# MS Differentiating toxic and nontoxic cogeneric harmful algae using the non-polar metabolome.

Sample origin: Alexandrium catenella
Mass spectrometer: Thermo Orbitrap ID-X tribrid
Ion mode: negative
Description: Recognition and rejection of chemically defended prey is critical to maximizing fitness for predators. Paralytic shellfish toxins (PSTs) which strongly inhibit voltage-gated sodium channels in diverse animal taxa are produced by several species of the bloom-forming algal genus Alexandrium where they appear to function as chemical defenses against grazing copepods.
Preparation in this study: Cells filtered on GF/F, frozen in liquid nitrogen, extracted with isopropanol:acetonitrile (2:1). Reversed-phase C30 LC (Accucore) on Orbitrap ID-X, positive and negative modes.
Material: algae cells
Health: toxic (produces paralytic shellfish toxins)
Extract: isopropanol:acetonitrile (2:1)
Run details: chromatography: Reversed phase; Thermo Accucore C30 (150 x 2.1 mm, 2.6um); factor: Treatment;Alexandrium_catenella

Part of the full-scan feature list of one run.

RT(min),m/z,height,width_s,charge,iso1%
0.75,300.846,9.4e4,4,-,-
0.75,403.929,9.3e4,3,-,-
0.76,248.865,5.1e5,4,1,16
0.76,182.930,4.7e5,7,1,20
0.76,233.845,3.7e5,4,-,-
0.76,224.812,3.5e5,4,-,-
0.76,289.949,3.5e5,4,1,31
0.76,165.940,3.2e5,3,-,-
0.76,471.835,2.8e5,4,-,-
0.76,445.899,2.3e5,6,-,-
0.76,226.809,2.3e5,4,-,-
0.76,318.888,1.8e5,4,-,-
0.76,326.920,1.8e5,4,-,-
0.76,540.819,1.6e5,4,-,-
0.76,426.838,1.5e5,4,-,-
0.76,463.803,1.5e5,4,-,-
0.76,378.847,1.5e5,3,-,-
0.76,328.917,1.5e5,4,-,-
0.76,214.937,1.4e5,4,-,-
0.76,266.865,1.4e5,4,-,-
0.76,388.876,1.4e5,4,-,-
0.76,452.773,1.2e5,3,-,-
0.76,182.870,1.2e5,4,-,-
0.76,288.820,1.2e5,4,-,-
0.76,290.817,1.2e5,4,-,-
0.76,300.831,1.1e5,3,-,-
0.76,192.959,1.1e5,4,-,-
0.76,318.735,1.1e5,2,-,-
0.76,228.807,1.0e5,3,-,-
0.76,315.931,1.0e5,4,-,-
0.76,454.770,1.0e5,3,-,-
0.76,225.813,1.0e5,2,-,-
0.76,290.957,1.0e5,4,-,-
0.76,324.883,9.7e4,5,-,-
0.76,599.837,9.1e4,5,-,-
0.76,514.884,9.0e4,4,-,-
0.77,380.905,4.8e5,6,1,24
0.77,859.446,2.4e5,7,-,-
0.77,212.940,2.0e5,5,-,-
0.77,243.099,2.0e5,12,-,-
